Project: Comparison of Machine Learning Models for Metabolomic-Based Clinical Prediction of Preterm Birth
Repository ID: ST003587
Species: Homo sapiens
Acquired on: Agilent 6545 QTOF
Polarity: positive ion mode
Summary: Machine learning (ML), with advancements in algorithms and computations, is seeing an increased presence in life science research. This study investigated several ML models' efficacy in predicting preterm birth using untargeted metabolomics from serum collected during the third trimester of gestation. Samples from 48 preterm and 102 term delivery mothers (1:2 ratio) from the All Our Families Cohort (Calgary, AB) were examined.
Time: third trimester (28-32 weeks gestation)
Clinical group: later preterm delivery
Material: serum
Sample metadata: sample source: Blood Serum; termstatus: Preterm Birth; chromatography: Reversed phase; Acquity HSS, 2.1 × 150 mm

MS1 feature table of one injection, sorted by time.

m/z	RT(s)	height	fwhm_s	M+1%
386.252	529	6.3e2	5	-
295.152	529	6.0e2	6	-
468.307	529	4.7e2	4	-
283.130	529	2.8e3	3	17
412.319	530	2.4e3	6	34
453.244	530	9.1e2	3	-
319.187	530	5.4e2	13	-
505.817	530	4.5e2	10	-
163.585	530	1.1e3	4	-
269.171	530	4.5e2	2	-
777.392	530	1.1e3	3	39
431.261	530	4.8e2	5	-
695.453	531	1.0e3	13	-
425.148	531	4.9e2	4	-
331.141	531	4.7e2	4	-
432.249	531	1.6e3	4	21
172.169	531	1.3e3	4	-
233.587	531	2.0e3	4	25
160.562	531	1.6e3	4	19
795.358	531	6.7e2	3	-
439.198	531	4.8e2	3	-
339.213	532	1.9e3	4	20
254.100	532	1.4e3	4	33
181.075	532	8.5e2	4	-
404.219	532	7.1e2	3	-
186.956	532	1.4e3	147	-
483.302	532	6.1e2	11	-
323.146	534	1.1e3	11	-
651.427	534	1.7e3	10	27
449.212	535	9.3e2	5	-
461.288	535	4.6e2	9	-
325.162	535	2.1e3	4	23
157.083	535	1.0e3	83	-
70.493	535	5.9e2	40	-
296.161	535	5.7e2	5	-
317.135	535	4.7e2	3	-
316.187	536	2.6e3	3	20
335.181	536	2.0e3	5	29
359.218	536	1.6e3	3	24
251.197	536	5.5e2	4	-
305.171	536	4.7e2	9	-
285.106	536	1.7e3	2	-
244.128	536	9.8e2	4	-
140.068	536	9.4e2	6	-
267.156	536	8.4e2	4	-
501.176	536	7.1e2	3	-
297.109	536	1.3e3	4	-
285.146	536	1.2e3	4	-
569.328	536	1.0e3	2	-
90.976	536	9.5e2	2	-
247.130	536	4.9e2	7	-
483.255	536	4.6e2	2	-
254.083	536	4.5e2	4	-
607.401	537	2.4e3	10	27
299.080	537	2.2e3	4	16
271.086	537	1.7e3	4	-
238.110	537	1.4e3	4	-
197.084	537	1.3e3	4	-
226.951	537	1.1e3	2	-
289.137	537	9.8e2	3	-
353.132	537	9.4e2	2	-
357.202	537	7.3e2	4	-
243.090	537	6.7e2	3	-
284.116	537	6.3e2	4	-
396.240	537	5.6e2	3	-
257.114	537	5.6e2	2	-
256.084	537	5.3e2	3	-
351.177	537	5.1e2	4	-
273.082	537	5.0e2	5	-
295.110	537	4.9e2	3	-
331.150	537	2.6e3	3	20
497.270	537	2.4e3	4	25
353.192	537	1.1e3	4	-
345.202	537	1.0e3	6	-
203.102	537	9.0e2	3	-
299.105	537	6.1e2	3	-
306.205	537	4.7e2	2	-
279.137	537	4.4e2	3	-
278.208	537	1.5e3	6	-
327.192	537	9.7e2	5	-
447.194	537	8.3e2	2	-
380.254	537	8.1e2	7	-
365.192	537	7.5e2	5	-
303.119	537	6.6e2	4	-
420.258	538	7.4e2	3	-
319.150	538	7.4e2	3	-
235.166	538	2.0e3	5	16
249.182	538	5.7e2	7	-
144.585	538	5.7e2	4	-
323.153	538	4.7e2	2	-
242.180	538	8.3e2	5	-
191.179	539	1.5e3	4	-
135.116	539	5.5e2	8	-
153.127	539	4.9e2	8	-
227.082	539	1.0e3	4	-
440.200	539	7.7e2	4	-
274.179	539	5.8e2	3	-
135.080	539	4.7e2	3	-
119.086	540	1.2e3	3	-
234.148	540	7.4e2	4	-
247.596	540	5.1e2	4	-
520.821	540	4.3e2	8	-
363.176	541	5.6e2	11	-
285.203	541	1.3e3	4	-
253.631	541	1.0e3	4	-
329.207	541	7.4e2	12	-
295.188	541	6.9e2	4	-
498.809	541	4.9e2	10	-
490.289	542	1.1e3	4	-
311.158	542	4.3e2	5	-
323.159	542	6.8e2	5	-
520.320	542	5.6e2	15	-
286.309	542	5.5e2	5	-
393.222	542	1.3e3	6	-
805.411	542	8.7e2	4	46
379.171	542	5.7e2	4	-
569.327	543	1.0e3	4	35
563.375	543	2.7e3	10	28
369.226	543	1.4e3	4	-
224.603	543	6.6e2	4	-
375.213	543	5.1e2	4	-
600.375	543	5.1e2	11	-
247.166	544	7.1e2	6	-
321.166	544	4.7e2	4	-
359.218	544	1.3e3	5	-
176.143	544	1.1e3	4	-
239.161	544	1.1e3	4	-
498.307	544	9.2e2	13	-
476.796	544	5.4e2	15	-
212.200	544	4.5e2	3	-
121.088	544	4.5e2	5	-
454.281	545	1.4e3	13	-
122.096	545	7.6e2	11	-
419.239	545	5.2e2	4	-
198.185	545	9.2e2	3	-
476.294	546	1.2e3	12	-
269.171	546	5.6e2	2	-
219.137	546	5.5e2	5	-
220.167	546	4.8e2	3	-
454.782	546	8.2e2	10	-
578.362	546	5.5e2	13	-
190.159	546	2.0e3	6	-
307.223	547	5.2e2	7	-
451.805	547	4.9e2	6	-
241.119	547	4.8e2	4	-
333.166	547	4.6e2	5	-
274.179	547	2.1e3	4	19
323.157	547	5.6e2	5	-
197.593	547	5.5e2	4	-
432.769	548	7.4e2	13	-
112.956	548	4.3e2	38	-
191.162	548	4.3e2	5	-
556.349	548	4.5e2	14	-
494.322	549	5.3e2	4	-
303.192	550	1.8e3	4	19
425.213	550	1.4e3	4	24
518.322	550	1.6e3	4	-
473.145	550	7.5e2	9	-
423.234	551	9.0e2	4	-
278.638	551	6.2e2	4	-
275.160	551	5.7e2	6	-
540.305	551	5.1e2	4	-
259.166	551	4.9e2	33	-
432.268	551	1.7e3	13	-
495.189	552	9.1e2	4	-
429.790	552	4.4e2	12	-
451.162	552	6.1e2	10	-
365.171	552	1.1e3	4	-
540.247	552	5.0e2	3	-
324.140	552	4.9e2	3	-
290.638	552	4.6e2	5	-
235.166	553	1.7e3	7	-
542.323	553	1.2e3	5	34
564.304	553	4.6e2	3	-
360.310	553	2.5e3	4	17
445.278	553	1.5e3	3	23
242.117	553	1.4e3	4	28
534.336	553	5.6e2	11	-
376.304	553	5.0e2	3	-
209.189	553	1.2e3	4	-
353.207	553	1.1e3	4	-
297.241	553	7.1e2	4	-
427.267	553	5.7e2	4	-
149.133	553	4.7e2	3	-
483.225	553	4.6e2	4	-
249.145	553	4.3e2	4	-
135.116	554	1.9e3	4	-
177.103	554	4.6e2	4	-
319.187	554	4.5e2	4	-
410.255	554	1.8e3	13	-
175.604	554	8.9e2	4	-
315.192	554	5.8e2	6	-
797.521	554	5.1e2	13	-
253.215	554	1.4e3	4	-
511.286	555	7.6e2	4	-
593.367	555	5.6e2	14	-
397.254	555	2.6e3	3	22
410.757	556	8.3e2	12	-
278.174	556	4.4e2	3	-
186.185	556	2.0e3	4	-
